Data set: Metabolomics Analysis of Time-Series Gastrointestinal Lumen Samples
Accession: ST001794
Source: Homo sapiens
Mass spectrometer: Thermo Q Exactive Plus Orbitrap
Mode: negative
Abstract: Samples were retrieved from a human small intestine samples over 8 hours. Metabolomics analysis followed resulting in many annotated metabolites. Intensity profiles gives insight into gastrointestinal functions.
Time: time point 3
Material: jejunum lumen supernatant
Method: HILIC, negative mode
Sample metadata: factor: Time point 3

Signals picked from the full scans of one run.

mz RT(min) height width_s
196.9090 2.02 9.3e4 9
209.0208 2.02 1.0e5 7
219.0496 2.02 2.2e5 7
415.2144 2.02 9.4e4 10
89.0227 2.04 4.4e5 4
209.0666 2.04 5.4e5 3
116.9192 2.04 1.7e5 7
116.9268 2.05 4.7e5 5
220.0601 2.06 8.1e4 11
180.0321 2.06 7.7e4 5
219.0761 2.07 1.0e5 8
101.9321 2.07 3.3e5 11
263.1335 2.07 1.8e5 5
112.9839 2.08 4.3e5 6
113.9245 2.08 7.5e4 15
261.1364 2.09 5.7e5 5
286.0379 2.09 8.7e4 5
134.8929 2.09 1.8e5 6
227.9959 2.09 4.3e5 5
89.0227 2.09 3.6e5 2
110.9740 2.11 6.1e5 1
98.9375 2.11 1.5e5 3
117.0540 2.11 2.5e5 4
84.0074 2.12 2.0e5 13
85.0027 2.12 7.7e4 19
313.1181 2.13 3.7e5 13
197.8064 2.13 2.4e5 41
92.9263 2.13 9.1e4 10
131.0332 2.13 1.4e5 2
101.9321 2.15 3.2e5 3
117.0540 2.15 2.8e5 5
98.9375 2.15 1.3e5 3
116.9268 2.16 4.8e5 4
89.0227 2.16 4.0e5 8
116.9192 2.16 1.6e5 3
132.8661 2.16 3.9e5 4
171.0105 2.16 3.0e5 5
172.0963 2.16 2.5e5 4
138.0180 2.16 9.3e4 19
184.0964 2.16 7.8e4 5
